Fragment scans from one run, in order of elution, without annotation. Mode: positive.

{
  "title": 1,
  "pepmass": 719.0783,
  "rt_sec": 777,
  "mz": [133.0875, 371.2481, 569.3409, 662.1492, 703.9600, 704.0604, 704.7321, 705.6088, 710.3872, 711.7448, 711.9354, 712.4008, 716.0496, 716.8543, 719.0779],
  "abundance": [8, 5, 5, 6, 9, 5, 6, 8, 10, 5, 15, 9, 16, 15, 999]
}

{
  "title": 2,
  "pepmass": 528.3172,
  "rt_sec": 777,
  "mz": [133.0857, 155.0959, 177.1130, 221.1180, 221.1408, 250.8330, 265.1665, 302.1783, 331.1963, 348.2057, 380.7356, 391.9849, 501.0248, 506.5980, 517.8304, 523.0786, 523.3191, 528.3186],
  "abundance": [12, 11, 37, 12, 17, 15, 15, 17, 19, 12, 13, 11, 12, 13, 11, 39, 38, 999]
}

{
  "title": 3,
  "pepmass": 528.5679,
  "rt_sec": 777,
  "mz": [89.0604, 133.0851, 144.0760, 177.1159, 221.1396, 243.1537, 257.8143, 287.1736, 294.8535, 309.1720, 309.8419, 344.8859, 463.2636, 484.6633, 518.1995, 522.6436, 523.3046, 528.5694],
  "abundance": [16, 32, 14, 25, 37, 18, 21, 25, 29, 11, 16, 11, 13, 13, 17, 12, 23, 999]
}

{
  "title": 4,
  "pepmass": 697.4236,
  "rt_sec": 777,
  "mz": [87.0436, 89.0607, 102.0673, 117.0910, 133.0856, 177.1138, 221.1386, 243.1528, 265.1668, 294.8333, 309.1948, 513.5829, 693.4167, 694.5562, 694.7578, 695.2524, 695.6684, 697.4252],
  "abundance": [20, 35, 18, 19, 19, 59, 87, 39, 17, 18, 22, 19, 19, 40, 22, 19, 19, 999]
}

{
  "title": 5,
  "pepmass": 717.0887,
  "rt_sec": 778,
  "mz": [191.7697, 610.8250, 683.0479, 685.0960, 689.1614, 696.7374, 701.2813, 701.8063, 704.8163, 710.0553, 711.4288, 712.9714, 713.0428, 713.8096, 714.4854, 714.8231, 714.8702, 717.0884],
  "abundance": [19, 13, 13, 18, 15, 14, 19, 19, 19, 11, 20, 17, 20, 19, 19, 28, 25, 999]
}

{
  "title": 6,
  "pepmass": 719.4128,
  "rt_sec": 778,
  "mz": [277.1589, 593.2574, 650.2567, 684.1458, 704.0699, 704.4014, 704.7290, 705.5112, 715.7111, 716.0097, 717.2656, 719.4128],
  "abundance": [7, 8, 13, 8, 15, 19, 13, 10, 18, 20, 23, 999]
}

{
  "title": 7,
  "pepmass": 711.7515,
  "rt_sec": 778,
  "mz": [89.0595, 166.0918, 210.1178, 243.1544, 309.1793, 676.7469, 701.7632, 703.1742, 705.2184, 706.6439, 706.6792, 707.3367, 707.4087, 707.5797, 709.1415, 709.4828, 709.6509, 711.7575],
  "abundance": [39, 16, 22, 19, 19, 18, 18, 18, 18, 14, 23, 20, 21, 19, 16, 20, 19, 999]
}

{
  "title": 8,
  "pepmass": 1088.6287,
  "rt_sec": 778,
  "mz": [817.8790, 1073.9833, 1076.1697, 1078.0002, 1083.4916, 1084.9614, 1088.6302],
  "abundance": [9, 5, 13, 13, 13, 13, 999]
}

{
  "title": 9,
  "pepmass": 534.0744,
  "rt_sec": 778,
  "mz": [89.0603, 133.0863, 146.0936, 168.1060, 177.1118, 199.1288, 221.1372, 279.8384, 295.1859, 309.1901, 324.2026, 353.2203, 427.2651, 442.2571, 483.9452, 518.8144, 529.3281, 534.0760],
  "abundance": [31, 14, 14, 19, 44, 31, 18, 17, 15, 31, 21, 17, 16, 16, 15, 15, 13, 999]
}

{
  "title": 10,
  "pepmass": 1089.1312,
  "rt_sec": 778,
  "mz": [1084.8799, 1086.3445, 1086.9922, 1087.1793, 1087.3523, 1089.1310],
  "abundance": [9, 10, 11, 11, 6, 999]
}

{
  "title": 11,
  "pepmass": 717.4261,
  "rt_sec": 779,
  "mz": [87.0447, 133.0842, 221.1385, 509.2874, 576.4366, 693.4896, 697.0841, 697.4141, 701.4064, 705.8746, 707.6356, 712.9063, 713.2645, 714.0830, 714.7886, 715.0831, 715.1928, 717.4276],
  "abundance": [21, 16, 16, 15, 19, 15, 28, 17, 23, 23, 24, 24, 25, 24, 23, 25, 27, 999]
}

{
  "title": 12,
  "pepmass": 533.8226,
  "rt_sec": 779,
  "mz": [133.0859, 177.1118, 199.1282, 221.1382, 243.1548, 265.1674, 279.8448, 287.1816, 309.1914, 323.8654, 331.2010, 353.2209, 383.2367, 419.2574, 456.2785, 512.3116, 529.3258, 533.8278],
  "abundance": [29, 27, 18, 23, 42, 29, 11, 15, 17, 10, 10, 18, 11, 13, 10, 11, 12, 999]
}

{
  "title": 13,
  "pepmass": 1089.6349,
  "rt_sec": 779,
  "mz": [1085.1251, 1085.4541, 1089.6340],
  "abundance": [15, 16, 999]
}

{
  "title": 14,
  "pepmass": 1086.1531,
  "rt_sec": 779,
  "mz": [166.0904, 730.1744, 891.2388, 1000.9510, 1056.6255, 1074.3527, 1077.6208, 1083.3796, 1083.4988, 1083.7278, 1084.6506, 1086.1505],
  "abundance": [11, 17, 10, 7, 21, 17, 8, 9, 31, 17, 9, 999]
}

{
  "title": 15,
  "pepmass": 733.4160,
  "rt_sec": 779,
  "mz": [189.0477, 451.8866, 554.3088, 659.8831, 688.6184, 710.0743, 710.1486, 712.0022, 717.7026, 718.5743, 718.7438, 726.4061, 726.7045, 730.4648, 730.5690, 731.4272, 731.7175, 733.4178],
  "abundance": [8, 10, 8, 10, 7, 14, 14, 9, 9, 7, 7, 7, 14, 14, 13, 14, 14, 999]
}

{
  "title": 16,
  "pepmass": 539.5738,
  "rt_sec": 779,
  "mz": [89.0582, 133.0851, 177.1141, 188.1023, 221.1365, 243.1374, 248.7946, 265.1657, 280.1746, 293.1816, 301.8441, 402.9944, 434.2604, 483.7825, 527.2847, 528.8128, 534.8135, 539.5746],
  "abundance": [12, 23, 15, 15, 27, 19, 19, 13, 15, 17, 17, 18, 15, 12, 19, 18, 15, 999]
}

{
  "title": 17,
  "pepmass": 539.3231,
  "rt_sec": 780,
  "mz": [89.0578, 102.0666, 124.0809, 177.1115, 212.1362, 232.1290, 235.7976, 265.1687, 287.1819, 309.1730, 368.2111, 507.3060, 507.9738, 528.2986, 533.7941, 534.3233, 534.8113, 539.3233],
  "abundance": [39, 16, 17, 19, 20, 21, 18, 27, 51, 18, 18, 20, 20, 29, 19, 35, 22, 999]
}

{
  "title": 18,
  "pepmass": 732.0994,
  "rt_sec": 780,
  "mz": [133.0874, 656.4525, 701.0704, 710.4008, 712.0770, 717.0704, 719.7167, 726.1149, 726.4241, 726.7456, 727.7770, 729.1874, 729.4518, 729.5831, 729.8407, 729.9291, 730.1412, 732.0986],
  "abundance": [11, 17, 18, 12, 11, 8, 9, 20, 17, 16, 18, 18, 18, 23, 40, 12, 18, 999]
}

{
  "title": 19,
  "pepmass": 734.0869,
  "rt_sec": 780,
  "mz": [578.3542, 634.1085, 690.2783, 708.2001, 713.0876, 717.0897, 718.7310, 719.3890, 719.6359, 727.1611, 730.2961, 732.2664, 732.3195, 734.0882],
  "abundance": [8, 7, 12, 14, 14, 7, 8, 8, 8, 14, 13, 14, 29, 999]
}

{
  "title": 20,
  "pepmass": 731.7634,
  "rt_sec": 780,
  "mz": [210.1145, 232.1368, 696.8825, 717.1458, 721.3582, 725.4171, 726.3875, 726.4254, 726.6857, 728.1642, 728.3099, 728.5856, 728.6683, 728.9355, 729.1817, 729.4177, 729.7668, 731.7631],
  "abundance": [21, 18, 20, 20, 20, 26, 20, 27, 19, 28, 42, 20, 25, 20, 20, 20, 21, 999]
}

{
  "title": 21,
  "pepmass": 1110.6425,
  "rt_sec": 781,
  "mz": [533.8743, 943.5116, 1107.9380, 1108.6345, 1110.6426],
  "abundance": [6, 8, 13, 9, 999]
}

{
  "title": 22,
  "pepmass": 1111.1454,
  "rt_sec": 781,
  "mz": [1032.5056, 1107.7859, 1108.0441, 1108.5826, 1109.1305, 1111.1434],
  "abundance": [12, 12, 12, 9, 12, 999]
}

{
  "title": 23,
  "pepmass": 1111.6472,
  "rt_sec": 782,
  "mz": [1110.6434, 1111.1448, 1111.3739, 1111.4562, 1111.5145, 1111.6473, 1111.7980, 1111.9187, 1111.9648, 1112.0065, 1112.1467],
  "abundance": [12, 999, 15, 17, 18, 679, 24, 8, 7, 7, 270]
}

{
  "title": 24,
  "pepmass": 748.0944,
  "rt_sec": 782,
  "mz": [97.0630, 201.1327, 647.2714, 688.8613, 717.3978, 724.7484, 727.0563, 740.0247, 742.2846, 742.4185, 742.8923, 743.3063, 743.7516, 744.0649, 745.3873, 745.9371, 746.3940, 748.0952],
  "abundance": [8, 8, 12, 14, 11, 14, 10, 17, 14, 11, 14, 10, 14, 14, 14, 14, 18, 999]
}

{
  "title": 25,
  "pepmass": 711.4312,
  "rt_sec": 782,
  "mz": [89.0611, 90.0631, 133.0900, 161.1213, 177.1107, 221.1391, 222.1420, 280.1629, 514.6240, 698.4937, 705.0423, 705.3608, 705.4424, 706.0998, 707.8424, 708.2020, 709.2458, 711.4334],
  "abundance": [19, 18, 16, 25, 56, 61, 20, 21, 16, 24, 23, 19, 23, 23, 40, 24, 23, 999]
}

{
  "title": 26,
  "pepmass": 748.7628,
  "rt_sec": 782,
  "mz": [614.0497, 637.3779, 704.6571, 721.3079, 722.0680, 728.7178, 728.9165, 733.4152, 733.9749, 734.0838, 736.5759, 741.9323, 744.8167, 746.3271, 747.0365, 748.7618],
  "abundance": [10, 12, 9, 18, 8, 14, 18, 12, 19, 13, 18, 10, 13, 20, 11, 999]
}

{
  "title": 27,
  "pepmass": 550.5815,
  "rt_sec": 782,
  "mz": [133.0866, 177.1153, 190.1212, 221.1387, 243.1508, 254.1455, 317.1862, 336.9587, 343.2011, 390.2760, 436.0092, 469.0308, 478.2852, 536.6743, 538.2897, 545.5953, 548.5858, 550.5798],
  "abundance": [40, 28, 23, 14, 16, 24, 20, 16, 16, 16, 20, 19, 15, 16, 17, 26, 21, 999]
}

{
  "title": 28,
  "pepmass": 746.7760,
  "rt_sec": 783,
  "mz": [89.0617, 232.1302, 594.3774, 683.7815, 705.6341, 726.7549, 732.6719, 736.2769, 737.0602, 738.1914, 739.0682, 740.4615, 742.3567, 742.8270, 743.6440, 744.0569, 744.3370, 746.7755],
  "abundance": [10, 17, 13, 16, 12, 15, 16, 16, 17, 18, 10, 16, 18, 16, 16, 16, 17, 999]
}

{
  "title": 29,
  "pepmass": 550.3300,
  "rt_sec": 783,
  "mz": [89.0610, 155.0998, 232.1340, 239.1506, 243.1526, 244.1562, 254.1425, 322.0625, 331.8597, 345.8721, 375.2425, 382.8658, 499.8205, 501.1623, 544.3138, 545.3361, 545.5773, 550.3282],
  "abundance": [17, 23, 19, 19, 24, 17, 19, 17, 20, 29, 17, 19, 21, 17, 18, 22, 18, 999]
}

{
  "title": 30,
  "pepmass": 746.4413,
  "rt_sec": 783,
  "mz": [67.0150, 487.2849, 557.9805, 632.0849, 726.2905, 727.8779, 734.0790, 736.1957, 739.0876, 740.7120, 741.7142, 742.8034, 742.9230, 743.0288, 743.9797, 744.6905, 744.8864, 746.4385],
  "abundance": [15, 17, 16, 20, 20, 16, 19, 19, 14, 19, 20, 14, 20, 41, 19, 58, 20, 999]
}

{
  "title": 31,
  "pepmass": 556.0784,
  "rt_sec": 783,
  "mz": [89.0603, 124.0796, 155.0961, 160.0415, 199.1279, 221.1385, 243.1546, 280.1725, 287.1307, 287.1812, 287.6871, 309.1910, 353.2258, 471.2885, 475.2603, 544.8135, 548.3319, 556.0828],
  "abundance": [13, 23, 22, 13, 20, 29, 27, 18, 14, 24, 12, 39, 14, 14, 13, 12, 17, 999]
}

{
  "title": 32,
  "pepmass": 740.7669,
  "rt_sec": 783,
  "mz": [133.0858, 294.8331, 718.4293, 723.1532, 724.7387, 725.0591, 731.9333, 732.5621, 734.6995, 735.7561, 736.4614, 737.1011, 737.3893, 738.1342, 738.3215, 738.4016, 738.4938, 740.7722],
  "abundance": [27, 32, 33, 34, 40, 29, 33, 47, 34, 33, 33, 32, 28, 32, 36, 38, 26, 999]
}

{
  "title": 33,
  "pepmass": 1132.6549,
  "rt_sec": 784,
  "mz": [298.1664, 1101.6660, 1119.5062, 1124.8721, 1130.3889, 1130.9742, 1131.1252, 1132.6547],
  "abundance": [12, 6, 10, 9, 5, 15, 18, 999]
}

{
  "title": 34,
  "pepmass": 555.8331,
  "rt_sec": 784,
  "mz": [80.0537, 89.0610, 117.0902, 177.1125, 221.1391, 257.8170, 265.1621, 266.1735, 272.8332, 278.9114, 309.1957, 353.2171, 529.3146, 543.8091, 543.9866, 544.0499, 550.3093, 555.8363],
  "abundance": [15, 20, 22, 18, 39, 19, 26, 18, 17, 14, 30, 36, 17, 15, 17, 16, 17, 999]
}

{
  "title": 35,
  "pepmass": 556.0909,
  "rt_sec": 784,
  "mz": [89.0609, 102.0668, 177.1150, 199.1267, 243.1551, 265.1670, 309.1920, 368.2513, 386.7503, 397.2389, 441.2769, 470.9587, 529.6700, 533.8453, 534.3285, 544.3206, 554.4058, 556.0916],
  "abundance": [20, 22, 22, 15, 15, 13, 15, 14, 12, 17, 12, 13, 16, 12, 11, 15, 11, 999]
}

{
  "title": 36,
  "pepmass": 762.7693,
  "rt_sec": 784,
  "mz": [557.5211, 702.4973, 712.6031, 741.4272, 748.0820, 751.8632, 752.6360, 752.9207, 753.7094, 757.7888, 757.8704, 758.6850, 759.3803, 759.9633, 760.4276, 760.8332, 760.9755, 762.7695],
  "abundance": [11, 19, 20, 12, 11, 20, 16, 20, 19, 19, 23, 21, 21, 19, 11, 22, 22, 999]
}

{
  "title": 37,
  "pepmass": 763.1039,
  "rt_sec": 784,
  "mz": [539.7224, 693.1635, 701.8089, 747.8929, 748.0990, 751.2142, 752.1078, 755.7237, 756.9500, 757.6746, 759.6395, 760.1618, 760.2261, 760.3529, 760.5315, 760.6211, 761.1674, 763.1048],
  "abundance": [11, 14, 12, 14, 10, 14, 14, 11, 10, 14, 14, 14, 17, 19, 17, 17, 14, 999]
}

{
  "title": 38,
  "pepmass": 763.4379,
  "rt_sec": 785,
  "mz": [125.0560, 628.2805, 676.9523, 747.8363, 748.0885, 748.4240, 755.0024, 756.3244, 757.2042, 758.0010, 758.5677, 760.8234, 761.7428, 763.4379],
  "abundance": [8, 9, 20, 17, 12, 10, 20, 14, 19, 19, 19, 16, 12, 999]
}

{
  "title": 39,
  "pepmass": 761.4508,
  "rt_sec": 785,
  "mz": [133.0840, 166.0860, 201.0873, 221.1383, 288.1509, 628.3706, 705.1929, 723.2110, 747.6074, 753.9743, 756.8010, 758.8638, 759.0043, 759.4435, 759.5236, 759.5991, 759.6902, 761.4514],
  "abundance": [12, 7, 8, 9, 15, 8, 13, 15, 17, 17, 17, 9, 18, 28, 26, 19, 20, 999]
}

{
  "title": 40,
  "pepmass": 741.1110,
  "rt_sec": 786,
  "mz": [89.0568, 133.0862, 155.0961, 349.8157, 583.7010, 713.3423, 724.4365, 725.9810, 729.4242, 733.7574, 734.9379, 736.1415, 736.3851, 736.5728, 737.4962, 739.0394, 739.3710, 741.1119],
  "abundance": [25, 26, 24, 26, 27, 34, 33, 33, 34, 28, 34, 27, 35, 35, 33, 33, 35, 999]
}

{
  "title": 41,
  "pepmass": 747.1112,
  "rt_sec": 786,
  "mz": [708.7394, 712.8755, 731.6896, 738.9344, 741.3922, 741.5743, 741.8791, 742.1709, 742.7891, 743.8080, 743.8707, 743.9919, 744.2908, 744.3854, 744.9312, 745.0074, 745.2169, 747.1132],
  "abundance": [36, 37, 42, 38, 38, 35, 40, 37, 35, 36, 62, 41, 52, 42, 37, 46, 40, 999]
}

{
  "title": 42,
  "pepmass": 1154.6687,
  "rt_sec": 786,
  "mz": [876.2215, 919.2713, 928.4415, 1151.6688, 1151.9495, 1153.0247, 1154.6707],
  "abundance": [8, 14, 6, 14, 14, 8, 999]
}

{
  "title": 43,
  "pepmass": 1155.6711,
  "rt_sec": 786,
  "mz": [146.9060, 963.3494, 1075.8894, 1134.0458, 1151.7854, 1151.9270, 1152.8027, 1154.1469, 1155.6724],
  "abundance": [8, 8, 10, 8, 17, 17, 17, 36, 999]
}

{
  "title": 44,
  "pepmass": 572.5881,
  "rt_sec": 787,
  "mz": [89.0612, 111.0409, 133.0842, 144.0776, 155.0994, 213.7931, 221.1407, 265.1679, 309.1945, 353.1939, 353.2122, 358.9702, 404.9028, 492.9612, 512.8555, 556.8314, 568.9524, 572.5937],
  "abundance": [29, 23, 31, 22, 20, 27, 25, 30, 27, 20, 17, 22, 18, 27, 16, 28, 19, 999]
}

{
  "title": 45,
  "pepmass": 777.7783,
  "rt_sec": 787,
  "mz": [71.0491, 483.1649, 643.3937, 743.3562, 762.9476, 771.1151, 771.9407, 773.6112, 773.7410, 774.1510, 774.9419, 775.3621, 775.6039, 775.8365, 775.9880, 776.0718, 776.1625, 777.7798],
  "abundance": [13, 14, 20, 21, 19, 14, 20, 22, 24, 22, 21, 26, 18, 24, 15, 22, 20, 999]
}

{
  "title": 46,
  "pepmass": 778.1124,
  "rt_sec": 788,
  "mz": [309.1914, 332.1722, 566.7151, 748.2381, 762.5797, 763.7287, 767.0093, 770.9534, 772.1475, 773.2772, 773.8400, 774.4665, 775.4337, 775.5878, 775.7149, 776.1752, 776.3670, 778.1136],
  "abundance": [9, 11, 17, 8, 17, 10, 17, 17, 17, 11, 17, 17, 18, 19, 20, 12, 28, 999]
}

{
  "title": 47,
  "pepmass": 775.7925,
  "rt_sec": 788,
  "mz": [669.3665, 670.6777, 730.5699, 731.2974, 762.3622, 770.0346, 770.0932, 770.1407, 770.8343, 771.8143, 772.1003, 772.1616, 772.8038, 772.9701, 774.0342, 774.1385, 774.2548, 775.7908],
  "abundance": [16, 17, 22, 21, 22, 22, 26, 19, 24, 22, 21, 25, 22, 29, 35, 27, 20, 999]
}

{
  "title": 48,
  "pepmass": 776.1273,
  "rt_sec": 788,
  "mz": [133.0877, 177.1112, 733.4278, 734.1725, 744.6176, 753.0638, 756.3109, 759.1099, 768.0923, 769.9886, 771.8663, 772.0165, 773.3867, 773.4965, 773.5483, 773.7861, 774.3809, 776.1265],
  "abundance": [25, 26, 27, 26, 27, 27, 26, 27, 27, 26, 26, 27, 26, 30, 54, 29, 35, 999]
}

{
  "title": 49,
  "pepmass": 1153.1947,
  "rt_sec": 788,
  "mz": [133.0829, 157.0897, 210.1229, 245.1401, 646.3500, 995.3997, 1112.4011, 1121.6334, 1144.2181, 1144.4896, 1149.5474, 1149.6945, 1150.0349, 1150.5337, 1151.0463, 1151.2056, 1153.1941],
  "abundance": [9, 13, 9, 5, 5, 7, 7, 8, 5, 22, 24, 5, 13, 22, 22, 25, 999]
}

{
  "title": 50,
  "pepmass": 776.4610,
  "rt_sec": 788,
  "mz": [188.1051, 289.1676, 685.7230, 750.5193, 753.3546, 757.0845, 764.5542, 765.5467, 769.6413, 770.2207, 770.4491, 773.2134, 773.5356, 774.4294, 774.5731, 774.7172, 774.8130, 776.4620],
  "abundance": [29, 17, 26, 25, 25, 25, 28, 24, 25, 18, 22, 17, 25, 25, 52, 24, 30, 999]
}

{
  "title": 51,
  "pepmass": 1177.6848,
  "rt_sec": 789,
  "mz": [1106.1237, 1150.5583, 1171.4713, 1174.0272, 1174.1311, 1175.4249, 1175.9656, 1176.1616, 1177.6863],
  "abundance": [8, 16, 16, 18, 18, 16, 18, 6, 999]
}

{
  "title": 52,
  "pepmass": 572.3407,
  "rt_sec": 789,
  "mz": [87.0441, 124.0794, 133.0907, 155.1042, 161.1212, 210.1167, 222.1370, 237.1336, 301.8438, 338.8774, 342.6951, 393.2056, 397.2470, 507.2987, 507.9713, 540.6154, 550.3167, 572.3400],
  "abundance": [11, 20, 23, 24, 15, 46, 13, 12, 27, 17, 14, 21, 21, 15, 16, 24, 14, 999]
}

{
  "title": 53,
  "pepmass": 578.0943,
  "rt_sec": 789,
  "mz": [89.0604, 111.0734, 133.0860, 146.0944, 177.1138, 190.1199, 221.1413, 281.1766, 309.1952, 357.1431, 440.8961, 441.2796, 480.1007, 498.3004, 514.6536, 563.5856, 566.8509, 578.1005],
  "abundance": [21, 12, 18, 11, 13, 16, 20, 19, 14, 13, 12, 12, 11, 14, 17, 13, 13, 999]
}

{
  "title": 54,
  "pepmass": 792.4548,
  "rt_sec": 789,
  "mz": [292.7883, 308.1655, 325.1967, 408.9848, 745.4778, 753.5945, 766.7473, 767.5576, 777.4418, 787.1875, 787.4504, 789.0787, 789.4613, 789.6657, 789.8600, 790.1103, 790.3190, 792.4534],
  "abundance": [6, 10, 7, 11, 20, 19, 12, 13, 9, 20, 20, 17, 9, 9, 20, 23, 21, 999]
}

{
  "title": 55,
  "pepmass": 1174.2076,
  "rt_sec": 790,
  "mz": [159.0851, 732.5368, 738.0949, 965.7654, 1075.5326, 1088.0115, 1107.8003, 1162.9399, 1168.4583, 1169.6283, 1172.7035, 1174.2046],
  "abundance": [6, 12, 9, 6, 9, 7, 5, 8, 15, 6, 14, 999]
}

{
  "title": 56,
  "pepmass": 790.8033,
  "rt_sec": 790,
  "mz": [299.6853, 579.0519, 690.4055, 751.0973, 762.8324, 772.7118, 776.5398, 777.4446, 782.3856, 782.4570, 784.9790, 786.4603, 787.6435, 787.8150, 787.9160, 788.8380, 789.1265, 790.8026],
  "abundance": [20, 29, 21, 21, 28, 29, 29, 29, 28, 32, 29, 30, 29, 30, 42, 30, 28, 999]
}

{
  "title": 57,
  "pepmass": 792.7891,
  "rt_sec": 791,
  "mz": [113.0657, 572.6279, 635.6152, 654.0898, 686.1368, 701.3101, 704.1066, 713.1870, 777.7823, 779.3480, 780.1560, 788.5400, 790.0478, 790.1086, 790.3600, 790.6023, 790.8351, 792.7876],
  "abundance": [12, 17, 16, 9, 14, 23, 15, 16, 29, 20, 23, 23, 19, 30, 26, 23, 15, 999]
}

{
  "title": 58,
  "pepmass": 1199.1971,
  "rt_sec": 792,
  "mz": [1083.3794, 1178.4282, 1190.1210, 1196.5391, 1197.0188, 1199.1986],
  "abundance": [5, 15, 15, 15, 6, 999]
}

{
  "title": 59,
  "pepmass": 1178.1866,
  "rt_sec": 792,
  "mz": [862.4753, 1115.3173, 1171.0383, 1174.8259, 1175.2152, 1176.3715, 1178.1899],
  "abundance": [9, 22, 9, 31, 31, 32, 999]
}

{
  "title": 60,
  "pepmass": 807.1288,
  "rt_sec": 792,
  "mz": [654.9547, 690.7856, 703.7775, 720.7654, 769.3735, 791.9815, 795.0709, 798.1908, 802.0811, 803.9658, 804.0721, 804.5316, 804.8634, 804.9853, 805.2341, 805.2756, 805.4164, 807.1309],
  "abundance": [11, 12, 20, 21, 11, 20, 20, 12, 20, 20, 11, 9, 20, 17, 39, 32, 13, 999]
}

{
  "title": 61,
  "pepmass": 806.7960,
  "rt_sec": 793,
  "mz": [81.0692, 133.0892, 617.8400, 758.4589, 764.3411, 785.9459, 787.7461, 792.0918, 797.8021, 798.7761, 801.7149, 801.8610, 802.0674, 802.2010, 804.3911, 804.5662, 805.1147, 806.7980],
  "abundance": [11, 13, 14, 13, 22, 23, 10, 15, 22, 18, 23, 14, 23, 15, 23, 23, 18, 999]
}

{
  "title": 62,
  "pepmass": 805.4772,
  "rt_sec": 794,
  "mz": [608.3349, 723.0902, 791.3522, 794.5951, 798.1266, 799.0939, 800.5137, 800.6345, 800.9777, 801.1005, 801.1745, 801.7092, 802.7524, 803.0917, 803.2035, 803.2842, 803.9194, 805.4757],
  "abundance": [24, 39, 39, 38, 38, 38, 38, 42, 38, 44, 46, 43, 34, 37, 39, 40, 40, 999]
}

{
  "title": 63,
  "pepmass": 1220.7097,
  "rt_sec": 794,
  "mz": [976.4176, 1007.8895, 1017.8638, 1206.4664, 1212.1405, 1213.8369, 1215.8857, 1217.3219, 1217.5665, 1218.3938, 1218.6819, 1218.9159, 1220.7065],
  "abundance": [5, 12, 8, 6, 26, 24, 6, 18, 24, 19, 5, 6, 999]
}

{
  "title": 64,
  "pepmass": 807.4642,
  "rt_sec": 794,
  "mz": [690.7910, 702.6878, 779.1628, 784.5025, 785.3372, 795.4838, 796.8800, 797.0448, 799.8989, 801.7815, 802.0765, 804.5413, 804.7101, 805.0495, 805.3049, 805.7060, 805.8993, 807.4637],
  "abundance": [27, 27, 26, 27, 27, 27, 27, 29, 31, 50, 26, 27, 29, 49, 54, 27, 30, 999]
}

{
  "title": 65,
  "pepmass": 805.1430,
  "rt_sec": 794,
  "mz": [722.5192, 770.7374, 795.9587, 796.9692, 797.1352, 798.1876, 799.7968, 799.9804, 800.6158, 800.6546, 800.8022, 801.5783, 801.9009, 802.1498, 803.1871, 803.2908, 803.5646, 805.1451],
  "abundance": [42, 41, 41, 43, 47, 42, 52, 49, 42, 60, 48, 42, 42, 54, 43, 58, 47, 999]
}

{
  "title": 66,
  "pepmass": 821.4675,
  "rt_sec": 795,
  "mz": [797.4358, 810.1713, 813.0786, 813.2167, 815.4609, 815.8145, 816.8836, 818.0629, 818.1094, 818.4631, 818.5441, 818.6230, 818.8472, 819.2887, 819.3902, 819.6119, 819.6687, 821.4723],
  "abundance": [25, 26, 26, 27, 26, 25, 28, 29, 24, 27, 53, 33, 26, 27, 32, 52, 45, 999]
}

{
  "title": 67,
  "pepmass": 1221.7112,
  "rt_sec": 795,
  "mz": [586.4230, 705.8121, 740.7780, 1040.8118, 1154.4548, 1169.2522, 1175.2545, 1175.6685, 1183.2253, 1187.0446, 1192.2092, 1199.6709, 1210.9463, 1213.5594, 1217.8821, 1218.4585, 1219.0067, 1221.7117],
  "abundance": [18, 15, 13, 13, 14, 27, 10, 25, 5, 11, 27, 6, 7, 27, 8, 28, 8, 999]
}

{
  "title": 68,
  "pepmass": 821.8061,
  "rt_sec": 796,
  "mz": [759.5049, 795.7241, 811.1754, 812.5026, 815.3624, 816.3263, 816.8583, 817.4322, 817.7059, 818.1971, 818.4314, 818.5403, 818.6392, 818.9537, 819.9124, 820.1846, 820.2596, 821.8048],
  "abundance": [22, 23, 23, 23, 23, 22, 24, 25, 22, 46, 26, 24, 25, 22, 23, 23, 28, 999]
}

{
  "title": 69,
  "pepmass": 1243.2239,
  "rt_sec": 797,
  "mz": [1142.3134, 1219.8348, 1221.0469, 1231.3873, 1231.4744, 1236.1302, 1236.2853, 1239.8187, 1241.2220, 1241.3236, 1241.6348, 1243.2223],
  "abundance": [8, 5, 18, 31, 10, 43, 6, 10, 32, 13, 9, 999]
}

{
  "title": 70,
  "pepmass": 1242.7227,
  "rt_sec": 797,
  "mz": [656.2957, 1008.1544, 1046.7153, 1093.5869, 1163.2231, 1176.4532, 1230.4595, 1231.1656, 1235.4811, 1237.0404, 1239.9579, 1240.1716, 1240.5284, 1240.7234, 1241.1298, 1242.7207],
  "abundance": [10, 6, 15, 29, 9, 38, 29, 8, 8, 39, 38, 34, 18, 39, 50, 999]
}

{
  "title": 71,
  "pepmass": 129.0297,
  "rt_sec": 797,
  "mz": [56.0408, 84.9585, 85.0118, 97.0048, 100.9334, 109.0238, 115.0182, 129.0309],
  "abundance": [14, 38, 27, 133, 117, 10, 63, 999]
}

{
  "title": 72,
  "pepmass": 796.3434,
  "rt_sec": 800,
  "mz": [409.1646, 410.1691, 742.0190, 760.8051, 765.0956, 767.8796, 782.4211, 788.0080, 789.9993, 792.4625, 792.7150, 793.9852, 794.2101, 794.3416, 794.5596, 794.7478, 794.8129, 796.3421],
  "abundance": [304, 319, 9, 32, 32, 32, 33, 25, 32, 17, 32, 29, 66, 10, 22, 36, 27, 999]
}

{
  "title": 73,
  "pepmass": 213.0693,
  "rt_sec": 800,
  "mz": [84.9631, 98.9790, 121.0678, 122.0666, 125.0289, 140.9862, 153.0376, 153.0940, 183.0085, 191.0526, 191.0817, 203.0352, 213.0690],
  "abundance": [40, 8, 19, 11, 12, 37, 223, 6, 41, 63, 6, 30, 999]
}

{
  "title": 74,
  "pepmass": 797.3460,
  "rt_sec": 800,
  "mz": [409.1640, 410.1678, 411.1726, 756.8630, 772.3891, 782.7767, 784.5167, 792.0446, 792.9677, 793.2504, 794.1223, 794.1818, 794.4329, 794.8568, 795.0184, 795.1687, 795.2233, 797.3456],
  "abundance": [134, 241, 178, 41, 47, 47, 52, 76, 48, 47, 47, 57, 52, 48, 52, 98, 39, 999]
}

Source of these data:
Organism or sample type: Mus musculus
Mass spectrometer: 6545 Q-TOF LC/MS
Health: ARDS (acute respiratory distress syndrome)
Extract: chloroform-methanol-water (1:3:1)
Material: bronchoalveolar lavage fluid
Treatment: IL-10 engineered extracellular vesicles
Latitude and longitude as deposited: 40.00 N, 83.02 W
Title: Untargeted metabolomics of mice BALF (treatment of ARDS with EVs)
